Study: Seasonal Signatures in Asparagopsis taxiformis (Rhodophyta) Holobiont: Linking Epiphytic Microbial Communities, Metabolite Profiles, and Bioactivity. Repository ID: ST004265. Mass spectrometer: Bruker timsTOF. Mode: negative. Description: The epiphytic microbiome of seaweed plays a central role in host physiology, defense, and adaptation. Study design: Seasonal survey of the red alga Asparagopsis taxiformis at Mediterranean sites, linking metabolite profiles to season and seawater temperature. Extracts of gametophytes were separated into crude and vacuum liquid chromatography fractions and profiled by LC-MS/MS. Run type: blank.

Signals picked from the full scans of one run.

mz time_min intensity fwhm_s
135.8949 11.71 2.1e3 31
282.8564 11.73 3.4e3 15
198.8970 11.73 3.0e3 19
274.8795 11.75 1.8e3 10
400.8249 11.75 1.6e3 9
276.8749 11.77 6.7e3 14
176.8997 11.77 2.1e3 4
196.9027 11.78 3.4e3 42
118.9420 11.78 2.4e3 20
156.9551 11.80 1.9e3 16
180.9261 11.80 1.9e3 19
119.9470 11.82 3.1e3 16
134.9732 11.82 2.5e3 31
258.8942 11.82 1.6e3 7
486.0604 11.83 2.0e3 24
102.9568 11.85 1.9e3 34
118.9518 11.87 6.1e3 17
246.8985 11.87 4.1e3 19
224.9071 11.87 2.3e3 28
190.9549 11.89 1.8e3 17
286.8910 11.90 3.3e3 23
508.0555 11.90 2.5e3 46
204.9134 11.90 2.1e3 45
116.9723 11.90 1.8e3 17
145.9707 11.90 1.8e3 15
120.9487 11.92 1.8e3 18
388.8216 11.92 1.7e3 36
310.8780 11.94 2.4e3 39
244.9060 11.94 2.2e3 42
256.9270 11.94 1.8e3 32
296.9196 11.94 1.7e3 15
117.9287 11.96 1.2e4 56
352.8623 11.96 5.2e3 22
392.8554 11.96 3.6e3 22
434.8561 11.96 2.3e3 26
354.8595 11.96 1.8e3 20
498.8191 11.96 1.6e3 23
368.8842 11.98 2.3e3 16
240.8710 11.99 2.8e3 17
458.8271 11.99 2.7e3 39
234.8724 12.01 1.7e3 14
237.8717 12.03 2.1e3 16
127.0014 12.03 1.9e3 36
375.8698 12.03 1.8e3 18
456.8042 12.03 1.6e3 18
116.9286 12.05 8.9e4 58
162.8935 12.05 2.8e3 18
156.8953 12.05 1.7e3 18
195.9061 12.07 5.3e3 34
416.8422 12.07 3.7e3 29
632.7938 12.07 2.7e3 17
559.8153 12.07 2.3e3 15
159.8940 12.07 2.2e3 14
238.8705 12.07 2.1e3 18
628.7703 12.07 1.8e3 19
350.8382 12.07 1.8e3 56
930.6885 12.07 1.7e3 16
194.9061 12.09 2.9e4 34
188.9395 12.09 2.7e4 38
294.9042 12.09 1.8e4 30
824.7251 12.09 4.6e3 21
546.8256 12.09 4.0e3 24
718.7616 12.09 3.7e3 17
272.8838 12.09 3.1e3 24
665.7806 12.09 2.5e3 15
160.8929 12.09 2.4e3 14
579.8124 12.09 2.2e3 18
522.8068 12.09 2.0e3 22
486.7532 12.09 1.8e3 9
398.8254 12.09 1.8e3 20
418.8520 12.09 1.7e3 19
264.8998 12.09 1.6e3 18
417.8624 12.09 1.6e3 20
400.8685 12.11 3.0e4 24
334.8965 12.11 2.5e4 28
144.9756 12.11 1.3e4 28
100.9858 12.11 1.0e4 30
312.9145 12.11 9.6e3 30
347.8869 12.11 8.4e3 19
506.8327 12.11 8.4e3 24
350.8702 12.11 3.6e3 28
456.8345 12.11 3.1e3 28
162.9602 12.11 2.8e3 38
390.8312 12.11 2.2e3 31
375.8555 12.11 2.0e3 13
384.8766 12.11 2.0e3 20
178.9030 12.11 1.6e3 34
246.9429 12.11 1.6e3 27
440.8607 12.13 1.3e4 24
612.7972 12.13 8.3e3 20
244.8750 12.13 2.8e3 37
362.8914 12.13 2.0e3 28
416.8994 12.13 1.9e3 25
640.7804 12.13 1.8e3 22
685.7767 12.13 1.7e3 12
192.9114 12.13 1.6e3 23
367.8829 12.14 8.0e3 18
376.9068 12.14 2.5e3 28
284.8669 12.14 1.8e3 26
562.7998 12.14 1.6e3 23
228.9321 12.16 1.9e4 35
408.8558 12.16 2.1e3 21
401.8708 12.18 2.2e3 23
385.8684 12.18 1.9e3 21
641.7780 12.18 1.7e3 10
206.9502 12.19 1.1e4 40
138.9106 12.19 1.7e3 43
122.9677 12.21 6.6e3 37
176.8955 12.23 3.4e3 36
396.8621 12.25 2.5e3 21
476.8358 12.25 2.5e3 26
310.9354 12.25 1.9e3 21
140.9784 12.26 3.0e3 40
449.8446 12.26 1.7e3 14
564.7918 12.28 2.5e3 22
478.7931 12.28 2.2e3 52
472.8198 12.28 1.6e3 21
370.8720 12.30 4.6e3 29
670.7556 12.30 1.9e3 23
166.9578 12.30 1.6e3 27
544.7385 12.31 2.2e3 32
376.8661 12.33 2.0e3 20
436.8410 12.35 3.7e3 34
500.7748 12.37 2.0e3 61
264.9087 12.38 5.0e3 29
141.0171 12.38 2.5e3 47
522.7562 12.40 1.9e3 30
388.8390 12.43 1.9e3 17
330.8800 12.45 2.7e3 30
198.9369 12.45 2.3e3 33
304.9014 12.45 2.2e3 28
406.8490 12.45 2.2e3 25
340.8788 12.50 1.9e3 59
422.8008 12.50 1.6e3 75
224.9161 12.52 4.7e3 38
300.8849 12.55 2.5e3 38
520.7614 12.57 1.8e3 68
133.0143 12.62 3.6e3 34
339.8438 12.66 1.8e3 63
259.8769 12.71 2.1e3 76
340.8591 12.73 1.8e3 71
502.7675 12.73 1.8e3 78
260.8926 12.76 3.5e3 77
174.9470 12.76 2.9e3 60
440.7931 12.76 2.7e3 86
398.7960 12.76 1.8e3 58
362.8401 12.79 1.8e3 40
220.9000 12.83 2.4e3 78
360.8267 12.85 2.2e3 81
420.8233 12.85 1.7e3 51
299.8602 12.86 2.2e3 66
196.8951 12.88 1.2e4 45
178.8844 12.88 2.9e3 32
158.9255 12.88 2.4e3 58
462.7757 12.88 1.7e3 85
278.8842 12.90 1.8e3 40
194.9465 12.91 1.2e4 43
216.9288 12.93 3.3e3 63
400.8197 12.98 2.0e3 79
398.8421 12.98 1.8e3 17
256.9026 13.00 7.5e3 40
298.8714 13.02 4.8e3 59
318.8302 13.02 1.7e3 54
480.7850 13.03 2.1e3 74
274.9129 13.03 1.6e3 27
318.8768 13.05 2.6e3 57
369.8352 13.05 2.2e3 54
254.9137 13.07 1.9e3 35
176.9360 13.09 1.8e4 47
198.9180 13.10 2.5e3 60
378.8377 13.10 2.5e3 68
197.8953 13.10 1.7e3 34
296.8953 13.15 1.8e3 34
520.7768 13.17 1.6e3 11
376.8507 13.24 1.6e3 55
158.9441 13.57 3.0e3 36
143.9157 13.60 4.9e3 71
198.9366 13.60 2.0e3 39
141.0169 13.65 2.2e3 63
264.9087 13.67 4.0e3 32
370.8728 13.67 2.7e3 29
144.9649 13.69 4.5e3 11
239.0778 13.71 1.6e4 9
100.9857 13.71 3.9e3 40
144.9755 13.71 3.4e3 29
301.0518 13.71 2.7e3 6
299.0444 13.71 1.8e3 12
261.0596 13.73 3.9e3 9
221.0674 13.73 3.0e3 9
436.8440 13.73 2.0e3 23
304.9012 13.75 1.7e3 22
182.9887 13.76 5.9e3 9
162.9601 13.76 2.6e3 42
330.8803 13.76 2.2e3 37
309.1716 13.78 2.1e3 5
293.1760 13.81 6.2e4 6
236.1055 13.81 1.9e4 6
221.1547 13.81 1.1e4 6
315.1580 13.81 6.0e3 6
220.1469 13.81 5.3e3 6
355.1502 13.81 2.7e3 5
310.8778 13.81 2.7e3 38
461.1141 13.81 2.7e3 5
508.0555 13.81 1.7e3 21
166.9575 13.83 1.8e3 35
294.9041 13.85 8.8e3 35
440.8607 13.85 3.0e3 26
228.9320 13.86 1.2e4 38
312.9145 13.86 4.4e3 35
140.9782 13.86 3.5e3 37
350.8701 13.86 2.8e3 30
416.8417 13.86 2.3e3 29
206.9501 13.88 8.0e3 43
122.9676 13.88 7.4e3 43
400.8681 13.88 6.1e3 28
506.8323 13.88 2.1e3 15
156.9212 13.88 2.0e3 41
284.8677 13.88 1.8e3 31
388.8205 13.88 1.6e3 19
334.8966 13.90 8.6e3 31
317.1395 13.90 5.4e3 6
244.8750 13.90 3.7e3 39
244.9059 13.90 2.8e3 43
209.1548 13.90 2.6e3 5
371.2438 13.90 1.6e3 5
188.9394 13.92 2.1e4 40
277.1846 13.92 8.7e3 6
235.1215 13.94 1.1e4 6
292.1921 13.94 5.0e3 5
286.8909 13.94 2.3e3 48
265.1481 13.96 4.9e4 6
297.1531 13.96 4.8e3 5
206.1552 13.98 2.9e3 6
291.2003 14.00 5.7e3 7
309.1743 14.03 2.4e4 5
305.2158 14.05 3.1e3 8
171.1388 14.07 2.5e3 4
353.2004 14.09 9.7e3 6
325.1840 14.09 3.8e3 7
397.2263 14.11 3.5e3 5
313.2388 14.11 3.2e3 6
271.2281 14.18 6.5e3 8
339.2004 14.18 3.1e3 6
473.2825 14.23 7.3e3 6
285.2437 14.30 2.3e3 10
297.2439 14.30 1.7e3 8
269.2124 14.31 2.8e3 14
116.9625 14.38 1.9e3 38
295.2280 14.38 1.8e3 8
199.1705 14.40 6.6e3 6
365.1642 14.40 5.5e3 34
255.2331 14.40 2.1e3 50
690.2833 14.40 1.6e3 26
305.1978 14.42 8.1e3 33
100.9337 14.42 4.9e3 42
172.9580 14.42 3.5e3 34
409.2650 14.42 2.3e3 34
469.2387 14.42 1.7e3 30
389.3094 14.43 3.7e3 36
444.2444 14.43 2.2e3 23
687.5781 14.43 1.6e3 24
312.2911 14.45 4.2e3 34
375.2938 14.45 2.1e3 31
299.2597 14.47 4.2e3 9
474.3876 14.47 3.7e3 33
445.2397 14.47 3.4e3 26
367.3580 14.47 3.4e3 29
529.4626 14.47 2.0e3 27
329.2884 14.48 1.1e4 35
718.3148 14.48 6.0e3 33
519.3909 14.48 4.1e3 25
154.9473 14.48 3.7e3 38
533.4066 14.48 3.0e3 32
533.3515 14.48 2.3e3 35
509.3619 14.50 8.0e3 25
453.2710 14.50 5.0e3 29
677.5495 14.50 3.1e3 23
641.5728 14.50 1.9e3 30
407.2656 14.52 1.9e4 35
225.1861 14.52 9.9e3 6
443.2422 14.52 7.4e3 25
429.2473 14.52 2.7e3 43
297.2439 14.52 2.5e3 15
473.3853 14.54 8.8e3 33
704.2987 14.54 2.6e3 30
306.1996 14.54 2.4e3 34
617.4820 14.54 1.8e3 25
511.3598 14.55 3.4e3 24
330.2912 14.55 3.0e3 33
467.2865 14.55 2.8e3 38
156.9550 14.55 2.2e3 46
467.2313 14.55 2.1e3 30
119.9471 14.57 2.3e3 50
453.3948 14.59 1.7e3 21
213.1862 14.61 8.3e3 10
205.1599 14.66 3.1e4 7
261.0599 14.66 1.6e3 40
238.8919 14.68 5.0e3 61
260.8741 14.68 4.9e3 65
239.2018 14.78 6.5e3 6
